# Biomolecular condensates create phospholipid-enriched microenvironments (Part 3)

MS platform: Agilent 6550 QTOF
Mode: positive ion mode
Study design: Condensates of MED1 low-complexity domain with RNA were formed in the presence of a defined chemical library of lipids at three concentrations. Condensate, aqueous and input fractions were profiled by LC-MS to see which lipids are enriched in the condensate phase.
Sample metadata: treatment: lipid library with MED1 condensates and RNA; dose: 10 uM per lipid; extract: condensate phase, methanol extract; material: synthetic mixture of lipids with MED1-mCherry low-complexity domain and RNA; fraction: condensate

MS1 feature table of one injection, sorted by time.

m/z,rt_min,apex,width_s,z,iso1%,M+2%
1271.912,8.69,2.5e4,4,-,-,-
645.430,8.69,2.3e4,7,-,-,-
681.501,8.71,2.1e4,5,-,-,-
626.457,8.76,1.8e4,31,-,-,-
740.464,9.01,2.8e4,17,-,-,-
402.235,9.02,2.1e4,8,-,-,-
976.449,9.02,1.8e4,4,-,-,-
359.008,9.04,2.7e4,10,-,-,-
120.065,9.06,1.3e4,10,-,-,-
231.061,9.07,2.5e4,12,-,-,-
235.057,9.09,2.6e4,12,-,-,-
143.118,9.11,1.5e4,12,-,-,-
970.455,9.12,2.9e4,12,1,56,53
427.380,9.12,2.8e4,13,-,-,-
280.191,9.12,9.8e3,10,-,-,-
185.092,9.14,3.0e4,15,-,-,-
353.012,9.14,2.8e4,13,-,-,-
357.326,9.14,2.4e4,13,-,-,-
208.170,9.14,2.3e4,20,-,-,-
326.203,9.14,1.3e4,12,-,-,-
398.355,9.14,9.4e3,8,-,-,-
734.570,9.15,2.6e4,16,-,-,-
778.399,9.15,2.3e4,13,1,46,-
420.332,9.15,2.1e4,18,-,-,-
222.120,9.15,1.3e4,12,-,-,-
221.148,9.15,1.3e4,9,-,-,-
346.333,9.15,1.2e4,10,-,-,-
641.109,9.15,9.0e3,9,-,-,-
220.094,9.17,2.8e4,14,-,-,-
239.156,9.17,1.4e4,12,-,-,-
102.055,9.17,9.9e3,7,-,-,-
161.096,9.17,9.9e3,9,-,-,-
401.264,9.19,2.4e4,11,-,-,-
236.165,9.19,2.1e4,16,-,-,-
102.091,9.19,2.1e4,16,-,-,-
209.119,9.19,2.0e4,16,-,-,-
371.000,9.19,1.9e4,11,-,-,-
306.130,9.19,1.9e4,14,-,-,-
199.169,9.19,1.7e4,16,-,-,-
196.170,9.19,1.5e4,10,-,-,-
226.191,9.19,1.5e4,13,-,-,-
241.181,9.19,1.4e4,12,-,-,-
205.084,9.19,1.3e4,11,-,-,-
170.118,9.19,1.1e4,9,-,-,-
236.132,9.19,1.1e4,9,-,-,-
297.241,9.19,1.1e4,10,-,-,-
342.229,9.19,1.1e4,12,-,-,-
283.263,9.19,1.1e4,9,-,-,-
285.242,9.19,1.1e4,8,-,-,-
203.106,9.19,9.7e3,8,-,-,-
219.101,9.19,9.3e3,8,-,-,-
297.279,9.19,9.1e3,9,-,-,-
265.253,9.19,7.9e3,6,-,-,-
208.134,9.19,7.2e3,7,-,-,-
292.191,9.20,2.9e4,17,-,-,-
149.023,9.20,2.2e4,19,-,-,-
224.129,9.20,2.0e4,16,-,-,-
312.214,9.20,1.7e4,11,-,-,-
354.230,9.20,1.7e4,13,-,-,-
160.061,9.20,1.7e4,11,-,-,-
189.087,9.20,1.5e4,10,-,-,-
559.520,9.20,1.4e4,8,-,-,-
415.213,9.20,1.3e4,10,-,-,-
735.573,9.20,1.2e4,10,-,-,-
413.283,9.20,1.2e4,10,-,-,-
255.191,9.20,1.2e4,7,-,-,-
222.149,9.20,1.1e4,10,-,-,-
391.285,9.20,1.1e4,9,-,-,-
277.251,9.20,1.1e4,8,-,-,-
209.189,9.20,1.1e4,9,-,-,-
299.259,9.20,1.0e4,9,-,-,-
271.227,9.20,9.8e3,8,-,-,-
573.536,9.20,9.7e3,7,-,-,-
719.010,9.20,8.9e3,6,-,-,-
262.180,9.20,8.9e3,8,-,-,-
264.196,9.20,8.6e3,9,-,-,-
355.293,9.20,8.6e3,7,-,-,-
257.176,9.20,8.2e3,8,-,-,-
250.144,9.20,8.0e3,6,-,-,-
327.289,9.20,7.8e3,7,-,-,-
357.274,9.20,7.8e3,6,-,-,-
167.108,9.20,7.6e3,6,-,-,-
139.089,9.20,7.4e3,6,-,-,-
246.172,9.20,7.1e3,6,-,-,-
341.305,9.20,6.4e3,4,-,-,-
561.534,9.20,6.1e3,4,-,-,-
355.320,9.20,5.9e3,4,-,-,-
215.129,9.20,5.9e3,5,-,-,-
223.206,9.22,3.1e4,25,-,-,-
264.083,9.22,2.6e4,17,-,-,-
547.520,9.22,2.4e4,10,1,42,-
235.092,9.22,2.1e4,12,-,-,-
219.138,9.22,2.0e4,13,-,-,-
241.216,9.22,2.0e4,18,-,-,-
121.051,9.22,1.9e4,15,-,-,-
227.200,9.22,1.9e4,20,-,-,-
269.247,9.22,1.7e4,15,-,-,-
411.286,9.22,1.6e4,12,-,-,-
255.232,9.22,1.6e4,17,-,-,-
88.039,9.22,1.4e4,13,-,-,-
190.072,9.22,1.4e4,8,-,-,-
317.057,9.22,1.3e4,11,-,-,-
792.629,9.22,1.3e4,8,1,59,-
114.056,9.22,1.3e4,5,-,-,-
371.075,9.22,1.2e4,8,-,-,-
249.185,9.22,1.2e4,9,-,-,-
335.331,9.22,1.1e4,9,-,-,-
461.359,9.22,1.1e4,10,-,-,-
338.342,9.22,1.1e4,8,-,-,-
283.226,9.22,1.0e4,9,-,-,-
213.151,9.22,1.0e4,9,-,-,-
285.210,9.22,1.0e4,9,-,-,-
313.273,9.22,9.9e3,8,-,-,-
313.240,9.22,9.3e3,8,-,-,-
250.182,9.22,9.0e3,5,-,-,-
674.463,9.22,8.8e3,6,-,-,-
267.195,9.22,8.8e3,6,-,-,-
251.129,9.22,8.7e3,6,-,-,-
257.211,9.22,8.5e3,9,-,-,-
372.239,9.22,8.2e3,4,-,-,-
207.066,9.22,8.0e3,5,-,-,-
229.144,9.22,7.9e3,4,-,-,-
721.006,9.22,7.5e3,5,-,-,-
200.129,9.22,7.5e3,7,-,-,-
181.122,9.22,7.2e3,7,-,-,-
372.996,9.22,7.2e3,4,-,-,-
64.015,9.22,7.1e3,4,-,-,-
192.102,9.22,6.9e3,5,-,-,-
379.251,9.22,6.6e3,4,-,-,-
267.228,9.22,6.1e3,4,-,-,-
339.232,9.22,6.0e3,5,-,-,-
242.178,9.22,6.0e3,4,-,-,-
545.504,9.24,2.5e4,8,1,40,-
237.222,9.24,2.3e4,20,-,-,-
335.233,9.24,2.2e4,14,-,-,-
176.056,9.24,2.1e4,11,-,-,-
446.260,9.24,2.1e4,7,-,-,-
332.184,9.24,1.7e4,11,-,-,-
165.055,9.24,1.6e4,12,-,-,-
279.161,9.24,1.6e4,14,-,-,-
89.071,9.24,1.6e4,12,-,-,-
150.076,9.24,1.4e4,9,-,-,-
383.255,9.24,1.4e4,12,-,-,-
263.233,9.24,1.4e4,12,-,-,-
254.175,9.24,1.3e4,11,-,-,-
86.060,9.24,1.3e4,8,-,-,-
177.088,9.24,1.3e4,8,-,-,-
269.211,9.24,1.3e4,14,-,-,-
307.299,9.24,1.2e4,7,-,-,-
425.289,9.24,1.2e4,10,-,-,-
154.087,9.24,1.2e4,9,-,-,-
168.102,9.24,1.1e4,9,-,-,-
227.166,9.24,1.0e4,9,-,-,-
323.185,9.24,1.0e4,9,-,-,-
284.295,9.24,9.4e3,7,-,-,-
327.253,9.24,9.4e3,7,-,-,-
459.271,9.24,9.4e3,6,-,-,-
235.170,9.24,9.1e3,8,-,-,-
922.010,9.24,9.0e3,7,-,-,-
130.050,9.24,8.9e3,6,-,-,-
198.150,9.24,8.7e3,8,-,-,-
299.227,9.24,8.6e3,7,-,-,-
201.106,9.24,8.5e3,5,-,-,-
262.106,9.24,8.4e3,4,-,-,-
100.075,9.24,8.2e3,7,-,-,-
243.196,9.24,7.9e3,5,-,-,-
638.439,9.24,7.2e3,4,-,-,-
245.177,9.24,6.0e3,5,-,-,-
531.489,9.25,2.9e4,9,1,44,-
318.301,9.25,2.8e4,9,1,30,-
260.166,9.25,2.4e4,17,-,-,-
473.265,9.25,2.1e4,13,1,36,-
213.185,9.25,2.0e4,20,-,-,-
209.156,9.25,2.0e4,17,-,-,-
131.082,9.25,1.9e4,10,-,-,-
122.082,9.25,1.7e4,12,-,-,-
72.044,9.25,1.6e4,9,-,-,-
346.010,9.25,1.4e4,13,-,-,-
376.211,9.25,1.4e4,7,-,-,-
533.503,9.25,1.1e4,7,-,-,-
146.082,9.25,8.7e3,7,-,-,-
176.103,9.25,7.6e3,7,-,-,-
265.182,9.25,7.1e3,4,-,-,-
259.195,9.25,7.0e3,4,-,-,-
229.180,9.25,6.6e3,4,-,-,-
124.087,9.27,3.1e4,16,-,-,-
60.044,9.27,2.6e4,23,-,-,-
602.313,9.27,1.8e4,4,-,-,-
517.473,9.29,3.0e4,8,-,-,-
666.275,9.29,2.2e4,4,-,-,-
291.267,9.29,1.5e4,5,-,-,-
291.131,9.30,2.3e4,4,-,-,-
503.458,9.30,2.0e4,6,-,-,-
309.119,9.32,2.3e4,4,-,-,-
1041.612,9.34,2.5e4,4,-,-,-
1097.608,9.57,2.6e4,5,-,-,-
130.050,9.60,2.7e4,21,-,-,-
794.381,9.60,2.1e4,6,-,-,-
326.378,9.62,3.1e4,11,-,-,-
666.274,9.63,1.7e4,4,-,-,-
285.070,9.65,2.3e4,10,-,-,-
201.088,9.65,2.1e4,15,-,-,-
149.023,9.65,1.4e4,25,-,-,-
700.422,9.67,1.7e4,16,-,-,-
828.517,9.67,1.7e4,17,-,-,-
270.316,9.67,1.2e4,4,-,-,-
311.200,9.68,1.6e4,26,-,-,-
346.016,9.68,1.6e4,10,-,-,-
118.051,9.68,1.2e4,7,-,-,-
227.200,9.68,1.2e4,10,-,-,-
349.018,9.70,2.1e4,14,-,-,-
340.358,9.70,1.6e4,10,-,-,-
224.128,9.70,1.5e4,26,-,-,-
235.093,9.70,1.4e4,8,-,-,-
173.092,9.70,1.3e4,11,-,-,-
209.119,9.70,1.2e4,7,-,-,-
213.185,9.70,1.2e4,18,-,-,-
343.112,9.70,1.2e4,5,-,-,-
102.091,9.70,1.1e4,8,-,-,-
251.237,9.72,2.9e4,36,-,-,-
306.130,9.72,2.4e4,12,-,-,-
342.336,9.72,2.0e4,7,-,-,-
773.587,9.72,1.7e4,7,-,-,-
187.072,9.72,1.7e4,7,-,-,-
198.149,9.72,1.6e4,16,-,-,-
163.085,9.73,2.7e4,10,-,-,-
325.202,9.73,2.0e4,32,-,-,-
223.206,9.73,2.0e4,33,-,-,-
260.166,9.73,1.7e4,26,-,-,-
107.049,9.73,1.5e4,6,-,-,-
242.176,9.73,1.5e4,7,-,-,-
367.094,9.73,1.4e4,4,-,-,-
525.375,9.73,1.2e4,4,-,-,-
60.044,9.75,2.4e4,30,-,-,-
473.265,9.75,2.3e4,26,-,-,-
823.409,9.75,2.0e4,4,-,-,-
208.170,9.75,1.9e4,28,-,-,-
383.255,9.75,1.8e4,24,-,-,-
122.061,9.75,1.6e4,4,-,-,-
222.115,9.77,2.1e4,26,-,-,-
237.222,9.77,1.4e4,16,-,-,-
121.051,9.77,1.2e4,18,-,-,-
460.295,9.78,1.8e4,11,-,-,-
208.120,9.78,1.7e4,7,-,-,-
247.094,9.80,2.8e4,12,-,-,-
461.359,9.80,1.8e4,24,-,-,-
902.554,9.80,1.4e4,8,-,-,-
234.109,9.82,2.9e4,14,-,-,-
186.088,9.83,2.3e4,12,-,-,-
872.543,9.83,1.3e4,16,-,-,-
143.082,9.83,1.2e4,8,-,-,-
244.206,9.87,2.9e4,18,-,-,-
275.136,9.87,2.2e4,9,-,-,-
297.208,9.87,1.1e4,10,-,-,-
652.294,9.90,1.1e4,9,-,-,-
411.047,9.92,2.8e4,11,-,-,-
478.330,9.93,2.3e4,29,-,-,-
840.369,9.93,2.2e4,9,-,-,-
258.279,9.93,1.6e4,10,-,-,-
841.362,9.93,1.4e4,9,-,-,-
256.264,9.93,1.3e4,11,-,-,-
286.274,9.95,2.1e4,10,-,-,-
184.074,9.95,1.7e4,10,-,-,-
330.336,9.96,2.5e4,10,-,-,-
254.175,9.98,2.1e4,12,-,-,-
368.425,9.98,1.7e4,6,-,-,-
367.147,10.00,2.3e4,6,-,-,-
291.012,10.00,1.8e4,6,-,-,-
244.264,10.00,1.8e4,6,-,-,-
445.290,10.00,1.5e4,17,-,-,-
331.099,10.00,1.3e4,6,-,-,-
233.190,10.00,1.1e4,6,-,-,-
173.092,10.00,1.1e4,4,-,-,-
353.237,10.00,1.0e4,4,-,-,-
228.232,10.02,2.5e4,9,-,-,-
495.417,10.02,2.0e4,5,-,-,-
367.095,10.02,1.7e4,5,-,-,-
352.257,10.02,1.6e4,16,-,-,-
185.092,10.02,1.5e4,4,-,-,-
402.359,10.02,1.3e4,5,-,-,-
343.112,10.02,1.3e4,11,-,-,-
241.216,10.02,1.0e4,4,-,-,-
346.311,10.03,3.1e4,9,-,-,-
482.309,10.03,2.7e4,7,-,-,-
478.390,10.03,1.7e4,5,-,-,-
810.421,10.05,3.0e4,13,-,-,-
214.180,10.05,2.1e4,6,-,-,-
185.056,10.05,1.9e4,4,-,-,-
262.180,10.05,1.7e4,6,-,-,-
258.243,10.05,1.6e4,12,-,-,-
123.100,10.05,1.3e4,19,-,-,-
1005.655,10.08,3.1e4,7,-,-,-
137.096,10.08,2.0e4,6,-,-,-
226.181,10.08,1.6e4,5,-,-,-
346.332,10.23,2.4e4,4,-,-,-
246.243,10.31,2.8e4,7,-,-,-
167.154,10.36,1.6e4,8,-,-,-
504.321,10.41,1.4e4,4,-,-,-
183.076,10.45,2.6e4,6,-,-,-
153.139,10.45,2.4e4,6,-,-,-
329.096,10.45,2.0e4,6,-,-,-
257.173,10.45,1.8e4,4,-,-,-
316.081,10.46,2.7e4,17,-,-,-
222.114,10.46,2.6e4,6,-,-,-
622.444,10.46,1.8e4,14,-,-,-
185.164,10.48,2.7e4,7,-,-,-
125.107,10.48,2.0e4,4,-,-,-
222.149,10.49,2.9e4,7,-,-,-
526.334,10.49,2.4e4,5,-,-,-
139.123,10.51,2.9e4,7,-,-,-
478.330,10.51,2.2e4,6,-,-,-
189.087,10.53,2.6e4,17,-,-,-
221.118,10.53,2.3e4,11,-,-,-
368.255,10.69,2.9e4,5,-,-,-
371.076,10.89,2.8e4,8,-,-,-
217.083,10.99,2.5e4,7,-,-,-
176.140,11.17,3.1e4,32,-,-,-
119.090,11.26,2.2e4,30,-,-,-
473.265,11.29,2.2e4,152,-,-,-
411.286,11.36,1.2e4,9,-,-,-
295.204,11.37,3.0e4,243,-,-,-
205.119,11.47,1.4e4,4,-,-,-
156.077,11.49,1.4e4,5,-,-,-
353.156,11.50,1.4e4,96,-,-,-
144.102,11.50,1.4e4,5,-,-,-
930.191,11.57,1.4e4,46,-,-,-
215.151,11.70,1.6e4,9,-,-,-
184.074,11.75,2.8e4,9,-,-,-
413.284,11.95,1.9e4,126,-,-,-
222.116,11.97,1.4e4,27,-,-,-
461.359,12.05,2.0e4,152,-,-,-
366.170,12.07,2.3e4,143,-,-,-
352.256,12.07,1.8e4,79,-,-,-
102.055,12.08,2.3e4,12,-,-,-
159.077,12.08,1.7e4,10,-,-,-
131.082,12.12,2.1e4,125,-,-,-
223.206,12.13,1.3e4,10,-,-,-
146.117,12.15,1.6e4,7,-,-,-
190.090,12.15,1.4e4,16,-,-,-
411.286,12.16,1.4e4,71,-,-,-
353.236,12.16,1.1e4,8,-,-,-
420.332,12.18,1.2e4,23,-,-,-
186.088,12.23,1.5e4,12,-,-,-
643.407,12.35,1.3e4,16,-,-,-
225.159,12.38,2.1e4,9,-,-,-
724.452,12.45,2.9e4,20,2,74,-
383.255,12.53,2.5e4,170,-,-,-
665.421,12.55,1.5e4,17,-,-,-
420.333,12.60,1.3e4,11,-,-,-
251.237,12.63,2.4e4,284,-,-,-
746.465,12.66,2.1e4,15,2,69,-
687.434,12.70,1.7e4,21,-,-,-
768.478,12.84,1.4e4,6,-,-,-
420.332,12.91,1.3e4,18,-,-,-
709.446,13.03,1.6e4,19,-,-,-
731.460,13.17,1.5e4,15,-,-,-
190.090,13.39,1.6e4,11,-,-,-
190.090,13.80,1.7e4,30,-,-,-
310.122,13.87,1.5e4,9,-,-,-
398.075,13.97,2.6e4,21,-,-,-
42.033,14.13,2.4e4,16,-,-,-
465.308,14.13,2.4e4,17,-,-,-
494.335,14.13,1.8e4,9,-,-,-
112.087,14.15,3.1e4,19,-,-,-
417.287,14.15,2.8e4,21,-,-,-
58.064,14.17,1.7e4,5,-,-,-
555.318,14.20,1.7e4,11,-,-,-
322.133,14.35,2.6e4,335,-,-,-
143.081,14.37,1.8e4,181,-,-,-
129.066,14.71,1.8e4,42,-,-,-
295.202,15.49,1.7e4,32,-,-,-
310.122,15.56,2.2e4,132,-,-,-
278.193,15.59,1.6e4,6,-,-,-
190.091,15.79,1.9e4,86,-,-,-
119.083,15.84,2.5e4,10,-,-,-
251.237,15.85,1.8e4,7,-,-,-
236.096,15.94,2.7e4,138,-,-,-
295.206,16.25,1.5e4,271,-,-,-
185.164,16.42,1.7e4,36,-,-,-
393.057,16.63,1.0e4,29,-,-,-
391.285,16.63,6.8e3,8,-,-,-
318.088,16.70,1.2e4,36,-,-,-
965.207,16.81,8.6e3,31,-,-,-
294.179,16.85,2.2e4,153,-,-,-
328.112,16.86,9.1e3,40,-,-,-
131.082,16.86,6.6e3,22,-,-,-
371.319,16.98,7.5e3,14,-,-,-
987.189,17.00,7.1e3,32,-,-,-
344.115,17.03,1.4e4,44,-,-,-
129.066,17.03,6.2e3,25,-,-,-
355.296,17.03,5.1e3,7,-,-,-
352.256,17.05,1.2e4,91,-,-,-
260.165,17.05,4.7e3,27,-,-,-
173.091,17.06,7.8e3,83,-,-,-
395.255,17.06,5.1e3,33,-,-,-
413.283,17.08,1.4e4,56,-,-,-
177.087,17.09,1.1e4,54,-,-,-
371.285,17.09,4.6e3,10,-,-,-
1009.171,17.11,5.6e3,42,-,-,-
217.082,17.13,3.7e3,112,-,-,-
